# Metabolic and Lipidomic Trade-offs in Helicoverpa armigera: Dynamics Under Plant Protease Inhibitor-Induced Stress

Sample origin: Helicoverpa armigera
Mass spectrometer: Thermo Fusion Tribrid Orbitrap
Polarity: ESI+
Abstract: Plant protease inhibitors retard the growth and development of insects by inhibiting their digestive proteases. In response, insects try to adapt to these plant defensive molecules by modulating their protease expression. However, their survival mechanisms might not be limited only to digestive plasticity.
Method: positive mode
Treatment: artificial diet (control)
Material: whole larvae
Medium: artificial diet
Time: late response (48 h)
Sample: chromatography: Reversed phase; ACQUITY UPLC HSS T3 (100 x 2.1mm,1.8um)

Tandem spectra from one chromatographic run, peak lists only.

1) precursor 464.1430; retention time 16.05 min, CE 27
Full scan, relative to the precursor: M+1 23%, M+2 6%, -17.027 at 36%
91.0569:13 148.8424:3 149.0439:10 151.0408:4 167.0542:10 169.0507:3 223.0617:2 225.0414:4 227.0373:2 326.9812:2 341.0146:4 342.0150:4 343.0126:18 344.9917:3 359.0257:19 360.0258:17 361.0231:100 431.0838:26

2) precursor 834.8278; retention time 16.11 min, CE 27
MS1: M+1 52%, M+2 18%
283.2609:18 311.2920:24 537.4817:1 550.5518:16 561.4825:1 568.5643:1 575.4998:1 577.5165:1 578.5826:13 834.8214:100

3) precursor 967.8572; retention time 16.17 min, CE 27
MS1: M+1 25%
184.0718:2 218.1940:2 337.7169:2 406.8118:2 406.8499:2 406.8829:2 598.4866:3 604.5324:2 605.5377:2 626.5145:2 627.5201:3 663.6182:3 684.5936:4 685.6000:4 709.5482:2 711.6132:3 884.4595:2 967.8512:100

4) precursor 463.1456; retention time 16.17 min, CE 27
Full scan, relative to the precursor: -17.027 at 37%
91.0569:12 92.0564:2 148.8429:2 149.0438:10 150.0431:2 167.0542:9 168.0531:3 223.0619:2 225.0416:4 226.0420:2 325.9843:2 341.0148:6 342.0154:17 343.9951:2 359.0257:34 360.0261:100 430.0858:23 446.1165:2

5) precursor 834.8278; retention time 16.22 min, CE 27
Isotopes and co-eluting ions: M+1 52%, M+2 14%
95.0846:1 111.1161:1 283.2609:20 311.2921:23 406.6816:1 406.7123:1 471.7679:1 535.4688:1 537.4855:1 550.5044:1 550.5518:16 561.4841:1 563.4992:1 568.5601:1 575.5000:1 577.5153:2 578.5827:13 834.8214:100

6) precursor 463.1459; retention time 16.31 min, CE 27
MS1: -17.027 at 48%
91.0568:14 92.0563:2 149.0439:11 150.0425:3 167.0542:11 168.0527:3 223.0622:2 225.0413:3 226.0410:3 325.9848:2 341.0152:6 342.0155:19 342.9937:2 343.9942:4 359.0257:34 360.0261:100 430.0862:24 446.1189:3

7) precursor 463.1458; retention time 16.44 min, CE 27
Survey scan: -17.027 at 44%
91.0568:12 92.0560:2 92.0596:1 149.0438:9 150.0425:3 167.0542:10 168.0532:4 223.0613:2 225.0410:3 226.0409:2 325.9839:2 341.0151:6 342.0154:17 343.9948:3 359.0256:32 360.0259:100 430.0861:22 446.1159:2

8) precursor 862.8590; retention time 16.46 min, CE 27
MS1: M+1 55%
81.0694:2 95.0850:2 95.8710:3 226.9501:1 283.2609:8 311.2921:36 311.3126:1 406.7202:1 563.4990:7 575.4998:1 577.5148:2 578.5829:22 589.5150:3 596.5924:1 603.5323:3 606.6149:5 687.1266:1 862.8524:100

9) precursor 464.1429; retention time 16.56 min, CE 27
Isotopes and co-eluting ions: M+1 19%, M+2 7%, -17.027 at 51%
91.0569:11 149.0438:10 151.0402:3 167.0543:10 169.0506:3 223.0623:2 225.0407:2 227.0381:2 326.9810:2 341.0141:4 342.0154:4 343.0124:18 344.9924:4 359.0254:19 360.0259:17 361.0231:100 431.0832:22 447.1144:3

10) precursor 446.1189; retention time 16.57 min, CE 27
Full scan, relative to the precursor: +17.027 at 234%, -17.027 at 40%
89.0590:5 91.0569:30 92.0563:5 92.0599:4 133.0847:4 148.8430:7 148.8532:4 149.0438:18 167.0542:19 168.0532:4 225.0415:6 226.0411:7 325.9848:6 341.0155:7 342.0149:20 343.9943:9 359.0257:41 360.0260:100

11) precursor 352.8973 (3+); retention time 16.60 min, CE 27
80.9473:86 90.9761:99 148.9337:5 158.9629:78 173.4944:11 173.5038:29 209.1156:29 216.9211:42 217.0793:8 226.9501:16 237.1102:100 255.1207:13 293.1728:18 293.2090:8 297.1676:9 297.1876:4 335.2918:8 519.1035:4

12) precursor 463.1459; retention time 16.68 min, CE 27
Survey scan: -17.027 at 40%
91.0568:13 92.0561:2 149.0438:9 150.0426:3 167.0542:10 168.0533:3 223.0620:2 225.0412:3 226.0412:2 325.9841:3 341.0150:6 342.0155:20 342.9943:1 343.9943:3 359.0257:35 360.0259:100 430.0860:22 446.1167:2

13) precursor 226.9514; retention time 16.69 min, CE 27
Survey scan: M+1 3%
90.9761:100 158.9630:2 171.1115:2

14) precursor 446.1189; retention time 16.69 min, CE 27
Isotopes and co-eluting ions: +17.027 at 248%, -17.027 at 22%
89.0590:7 91.0569:29 92.0563:5 133.0850:3 149.0437:15 150.0429:4 167.0543:21 168.0537:3 225.0414:7 226.0415:4 325.9856:10 341.0160:7 342.0161:19 342.9947:3 343.9950:8 359.0262:37 360.0262:100 430.0874:2

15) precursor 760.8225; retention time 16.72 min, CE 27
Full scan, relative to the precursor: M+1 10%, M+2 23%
86.0958:2 124.9990:1 133.0847:1 158.9632:2 184.0720:100 185.0755:2 216.9212:10 226.9497:17 352.8944:5 362.9252:2 420.8828:3

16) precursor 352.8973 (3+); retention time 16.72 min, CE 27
80.9474:71 90.9761:74 148.8218:4 148.8340:5 148.8436:9 148.8538:4 148.9341:7 158.9630:68 173.4977:7 209.1159:22 216.9210:36 226.9497:15 237.1104:100 255.1208:9 293.1725:15 293.2088:7 297.1671:8 335.2920:8

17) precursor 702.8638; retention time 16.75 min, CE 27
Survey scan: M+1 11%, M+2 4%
89.0592:2 90.9760:5 116.0235:2 133.0847:6 143.0150:2 158.9632:15 160.1946:2 184.0721:3 213.9327:2 216.9873:2 226.9498:100 249.9375:2 297.7703:2 304.9731:3 362.9243:11 391.3205:2 580.9910:2

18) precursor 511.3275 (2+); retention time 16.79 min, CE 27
80.0538:10 85.1004:9 87.0434:13 89.0591:87 102.0668:9 124.0796:11 129.0536:9 133.0850:100 148.8322:12 148.8428:18 148.8533:12 155.0979:14 168.2730:8 173.5014:24 177.1110:41 199.1237:17 221.1365:22 834.2246:7

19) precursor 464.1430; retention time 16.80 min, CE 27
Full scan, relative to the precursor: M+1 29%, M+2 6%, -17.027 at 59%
91.0569:13 93.0535:2 149.0439:10 151.0403:3 167.0542:10 169.0506:3 223.0617:2 227.0379:2 326.9821:2 341.0153:4 342.0151:3 343.0125:16 344.9923:3 359.0257:19 360.0262:19 361.0231:100 431.0836:20 447.1144:2

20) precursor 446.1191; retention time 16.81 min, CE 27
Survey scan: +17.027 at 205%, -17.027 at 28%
89.0589:8 91.0569:31 92.0564:4 133.0848:4 149.0439:20 150.0431:4 167.0543:16 168.0543:5 225.0412:9 226.0411:5 325.9835:9 341.0159:5 342.0157:21 343.9950:11 359.0259:37 360.0262:100 380.0501:3 430.0859:4

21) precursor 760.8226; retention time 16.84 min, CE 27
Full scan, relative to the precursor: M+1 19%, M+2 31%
86.0959:4 89.0590:1 90.9760:1 124.9990:1 158.9629:2 184.0720:100 185.0755:2 216.9212:9 226.9498:18 352.8941:6 362.9246:2 420.8820:2

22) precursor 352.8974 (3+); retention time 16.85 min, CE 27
80.9474:99 90.9761:93 148.8339:6 148.8449:10 148.9345:7 158.9630:85 173.4974:8 173.5052:6 209.1157:27 216.9210:41 217.0798:6 226.9497:21 237.1104:100 255.1209:13 293.1724:21 293.2100:8 297.1677:9 335.2925:9

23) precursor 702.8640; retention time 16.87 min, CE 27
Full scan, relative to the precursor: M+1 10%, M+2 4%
89.0590:5 90.9760:6 106.0221:2 133.0850:5 143.0150:3 158.9629:13 184.0715:5 192.1762:2 226.9498:100 294.9375:5 304.9731:2 316.3669:2 339.4102:2 362.9233:9 364.2827:2 409.8137:3 430.9105:2 649.7074:2

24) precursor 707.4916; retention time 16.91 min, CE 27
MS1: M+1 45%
165.9741:77 179.9136:90 197.8694:84 245.8979:87 305.8528:81 331.7864:91 393.0344:91 406.8078:93 406.8749:100 425.7681:88 450.8605:93 661.2675:92

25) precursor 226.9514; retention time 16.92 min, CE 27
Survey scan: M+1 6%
90.9761:100 158.9631:2 171.1116:2

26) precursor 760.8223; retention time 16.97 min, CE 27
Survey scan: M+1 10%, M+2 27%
86.0957:3 90.9761:2 124.9987:2 133.0851:1 158.9627:3 184.0719:100 185.0753:3 216.9211:12 226.9497:22 352.8948:7 409.6678:1 420.8820:2

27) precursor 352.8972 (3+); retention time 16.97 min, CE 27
80.9474:91 90.9761:99 148.8422:6 148.8503:5 148.8609:5 148.9346:6 158.9629:85 173.5014:13 209.1159:30 216.9209:40 217.0796:5 226.9495:22 237.1103:100 255.1205:16 293.1724:21 293.2092:6 297.1674:11 335.2921:8

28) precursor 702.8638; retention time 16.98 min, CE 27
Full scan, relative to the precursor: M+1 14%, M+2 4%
89.0590:4 90.9760:6 133.0849:5 143.0151:3 158.9629:14 184.0723:3 226.9497:100 282.1688:2 294.9374:5 304.1325:2 362.9237:11 379.6629:2 510.2584:2 522.5306:2 537.4519:2

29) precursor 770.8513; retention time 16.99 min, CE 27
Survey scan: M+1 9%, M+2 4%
84.0543:3 90.9758:6 110.8904:3 122.0818:3 158.9632:13 184.0718:9 226.9496:100 244.9694:3 294.9373:7 304.9742:3 362.9235:20 426.4626:3 430.9117:5 464.0409:3 482.2843:3 511.7945:3 623.8796:4

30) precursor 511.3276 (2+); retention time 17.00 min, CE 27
80.0538:10 87.0435:16 89.0592:100 102.0667:9 111.0434:9 123.0329:10 124.0798:11 129.0535:11 133.0850:98 155.0977:17 173.4949:16 173.5038:28 177.1107:50 199.1234:22 221.1366:20 425.2675:15 455.3123:11 698.9642:9

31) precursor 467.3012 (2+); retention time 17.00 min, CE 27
80.0539:15 87.0434:12 89.0592:100 102.0668:25 124.0796:16 133.0850:97 146.0927:12 148.8247:9 148.8354:11 148.8454:13 148.8555:10 155.0976:14 173.5006:26 177.1109:42 199.1238:11 221.1369:20 363.0195:13 434.0828:9

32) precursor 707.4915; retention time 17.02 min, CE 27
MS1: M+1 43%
318.9648:100 364.2471:77 373.9165:74 417.8457:86

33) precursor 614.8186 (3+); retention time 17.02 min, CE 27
89.0593:14 133.0851:23 173.5023:24 177.1108:9 216.9209:100 226.9497:54 270.9666:5 284.9090:6 322.8513:5 342.8659:23 352.8950:23 402.1781:5 407.9615:5 410.8533:22 415.2488:19 420.8817:6 1399.8230:4 1791.8744:5

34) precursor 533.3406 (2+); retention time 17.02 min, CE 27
81.9629:7 83.7998:8 87.0433:14 89.0591:77 102.0668:17 124.0797:13 133.0850:100 155.0976:13 173.5013:72 177.1111:35 199.1237:16 221.1368:13 255.2289:7 339.1097:8 339.1526:13 375.1850:8 603.2599:8 655.3618:9

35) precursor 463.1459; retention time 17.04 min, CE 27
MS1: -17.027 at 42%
91.0568:13 92.0561:2 149.0437:11 150.0421:3 167.0541:10 168.0529:3 224.0611:1 225.0409:3 226.0412:2 325.9836:2 341.0152:7 342.0153:20 342.9945:1 343.9945:3 359.0255:37 360.0258:100 430.0859:22 446.1171:2

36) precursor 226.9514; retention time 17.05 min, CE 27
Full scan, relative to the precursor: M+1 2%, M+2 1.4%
90.9761:100 158.9627:2 171.1116:2

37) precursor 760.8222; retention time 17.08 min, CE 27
86.0957:2 90.9761:1 124.9990:2 158.9629:3 184.0720:100 185.0755:3 216.9210:12 226.9499:20 352.8951:7 362.9241:2 407.7043:1 407.7402:1 420.8826:2

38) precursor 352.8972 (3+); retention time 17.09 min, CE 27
80.9474:84 90.9761:100 95.0851:6 148.9341:5 158.9630:76 168.9986:4 173.4954:5 173.5033:8 209.1155:18 216.9209:39 217.0796:7 226.9499:20 237.1103:93 255.1203:13 293.1723:16 293.2086:9 297.1675:7 335.2922:6

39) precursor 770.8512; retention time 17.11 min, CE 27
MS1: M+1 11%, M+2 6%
90.9761:8 117.1274:3 132.1265:3 145.8651:3 158.9629:14 184.0721:11 226.9498:100 273.2773:3 294.9380:4 362.9232:18 409.1482:3 409.1761:4 430.9131:5 727.2647:3

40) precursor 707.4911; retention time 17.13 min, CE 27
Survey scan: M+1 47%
92.1204:64 140.0130:68 144.1824:63 277.7248:74 288.8319:74 306.7620:64 406.2528:71 406.3300:84 424.0804:71 551.3245:100 566.4482:73 567.3678:73 686.3417:72

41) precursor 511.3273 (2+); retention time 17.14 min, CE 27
80.0539:8 87.0433:8 89.0591:90 102.0669:17 116.6455:7 124.0797:12 129.0536:10 131.0695:8 133.0850:100 155.0977:25 164.1028:8 173.5035:26 177.1104:32 199.1232:12 221.1366:20 399.2120:8 409.0088:7 425.2668:11

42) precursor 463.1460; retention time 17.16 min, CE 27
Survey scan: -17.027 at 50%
91.0569:13 92.0561:2 149.0438:11 150.0431:2 167.0542:10 168.0530:3 223.0618:1 225.0413:3 226.0418:3 325.9840:3 341.0154:6 342.0157:20 342.9934:1 343.9949:3 359.0257:34 360.0260:100 430.0862:22 446.1184:2

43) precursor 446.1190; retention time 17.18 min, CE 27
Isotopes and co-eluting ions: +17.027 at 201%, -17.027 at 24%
89.0589:6 91.0568:31 92.0562:3 132.8271:3 149.0436:19 150.0426:3 167.0541:18 168.0536:4 225.0409:8 226.0416:5 325.9841:8 341.0144:6 342.0149:20 342.9935:3 343.9942:9 359.0254:35 360.0257:100 406.4460:3

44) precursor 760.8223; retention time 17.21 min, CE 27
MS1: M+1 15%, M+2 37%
86.0958:3 90.9759:2 124.9988:2 158.9629:3 184.0719:100 185.0757:2 216.9210:13 226.9497:21 294.9368:1 352.8948:6 362.9240:2 420.8831:3

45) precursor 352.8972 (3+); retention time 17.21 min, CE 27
80.9474:100 90.9761:97 95.0848:5 109.1003:5 158.9629:85 173.4970:17 173.5063:5 209.1157:26 216.9209:46 217.0794:9 226.9496:22 237.1102:97 255.1207:12 293.1721:16 293.2087:10 297.1675:6 335.2914:7 388.5258:4

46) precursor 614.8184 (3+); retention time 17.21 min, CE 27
89.0590:12 90.9763:6 133.0853:20 148.8320:7 148.8429:12 148.8528:7 158.9626:8 173.4962:10 177.1110:9 206.8923:7 216.9210:100 226.9497:68 274.8788:7 342.8661:35 352.8947:17 410.8531:15 415.2505:24 579.5289:8

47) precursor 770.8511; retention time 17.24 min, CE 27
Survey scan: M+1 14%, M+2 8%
90.9760:6 99.8734:3 112.0140:2 135.0908:3 158.9629:12 184.0720:8 226.9497:100 294.9372:4 311.7819:2 362.9230:20 408.3598:2 408.3894:3 430.9114:7 577.5264:3 604.9702:3 650.0953:3 679.5792:3 743.7305:3

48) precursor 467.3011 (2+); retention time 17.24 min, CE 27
80.0539:10 89.0592:89 102.0670:26 113.9279:7 124.0800:14 133.0850:100 155.0981:14 173.5019:29 177.1109:56 199.1242:23 221.1377:18 385.4840:8 409.2068:10 414.9384:8 450.5278:7 588.3708:8 708.3218:7 922.9529:7

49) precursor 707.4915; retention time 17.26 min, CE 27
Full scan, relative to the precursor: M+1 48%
200.7677:59 212.9967:47 292.8563:55 403.7474:50 434.7650:55 551.3251:100 572.6639:58 609.3806:67

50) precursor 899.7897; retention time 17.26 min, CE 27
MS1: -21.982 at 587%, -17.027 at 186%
81.0692:6 89.9380:4 129.8564:5 135.1162:5 157.8404:5 184.0720:100 185.0752:9 189.9198:5 226.9496:10 337.9936:5 408.9315:6 497.8663:5 512.8170:6 599.5012:8 600.5043:25 601.5139:24 602.5175:38 742.1896:6

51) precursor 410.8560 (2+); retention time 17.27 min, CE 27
78.8493:3 80.9474:56 90.9761:23 139.8398:3 158.9630:22 173.5006:32 206.8923:21 216.9211:100 226.9498:15 331.6093:3 406.2724:3 407.6823:3 425.2052:3 438.4886:3 472.4381:3 554.7305:3 634.0942:3 811.7426:3

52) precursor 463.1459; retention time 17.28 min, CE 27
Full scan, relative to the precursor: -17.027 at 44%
91.0569:12 92.0561:1 149.0438:9 150.0426:2 167.0542:10 168.0527:3 223.0616:2 225.0409:4 226.0408:2 325.9840:2 341.0151:8 342.0157:19 342.9943:1 343.9949:4 359.0256:37 360.0259:100 430.0862:27 446.1167:2

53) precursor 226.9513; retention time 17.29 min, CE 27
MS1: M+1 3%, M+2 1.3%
90.9761:100 158.9627:1 171.1115:2

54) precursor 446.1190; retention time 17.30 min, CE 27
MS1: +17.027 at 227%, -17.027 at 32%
89.0589:7 91.0569:23 92.0565:5 92.0597:3 133.0850:4 149.0437:17 150.0430:4 167.0543:18 168.0537:6 225.0409:5 306.3685:3 325.9854:8 341.0151:6 342.0157:15 342.9943:3 343.9943:7 359.0255:33 360.0261:100

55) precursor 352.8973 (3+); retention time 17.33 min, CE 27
80.9474:100 90.9761:95 109.1002:4 158.9629:84 173.5032:21 209.1155:33 216.9211:38 217.0798:7 226.9496:23 237.1103:94 255.1207:11 293.1724:18 293.2092:9 297.1673:8 311.1829:6 335.2915:6 579.2050:4 837.0377:4

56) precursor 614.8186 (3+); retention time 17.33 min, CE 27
80.9471:6 89.0590:15 133.0851:23 173.4992:26 177.1107:7 206.8925:7 216.9209:100 226.9497:59 284.9077:9 342.8660:25 352.8949:22 408.1613:5 408.2169:7 410.8524:22 415.2500:22 516.5276:7 579.5272:12 1184.0844:5

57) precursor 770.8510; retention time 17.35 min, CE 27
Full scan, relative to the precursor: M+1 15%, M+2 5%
90.9761:6 143.1234:2 143.1301:2 158.9626:16 173.8669:2 184.0718:6 226.9497:100 252.9814:3 267.0277:3 276.8075:2 290.1264:2 294.9359:6 362.9230:22 365.8818:2 409.0393:4 409.0675:3 430.9104:3

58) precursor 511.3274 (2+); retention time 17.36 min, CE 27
80.0540:13 89.0592:99 102.0670:14 111.0436:8 124.0800:22 129.0540:13 133.0850:100 155.0984:18 168.2992:8 173.4962:19 173.5049:14 177.1107:47 199.1246:18 221.1373:21 408.9298:8 408.9560:9 425.2670:17 427.0014:7

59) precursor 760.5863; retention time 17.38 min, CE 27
86.0959:2 89.0590:1 90.9760:2 158.9629:3 184.0720:100 185.0763:2 216.9211:10 226.9497:18 352.8947:5 362.9244:1 408.9309:1 420.8824:1 420.9569:1 631.2062:1 760.5798:3

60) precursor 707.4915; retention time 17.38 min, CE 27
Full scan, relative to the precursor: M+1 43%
115.0409:61 126.0207:55 146.8308:51 149.1913:65 150.8239:59 226.0771:63 226.9498:96 229.9565:57 352.4259:60 365.7435:67 404.6842:61 407.9319:71 462.9392:67 519.7050:70 607.3878:100
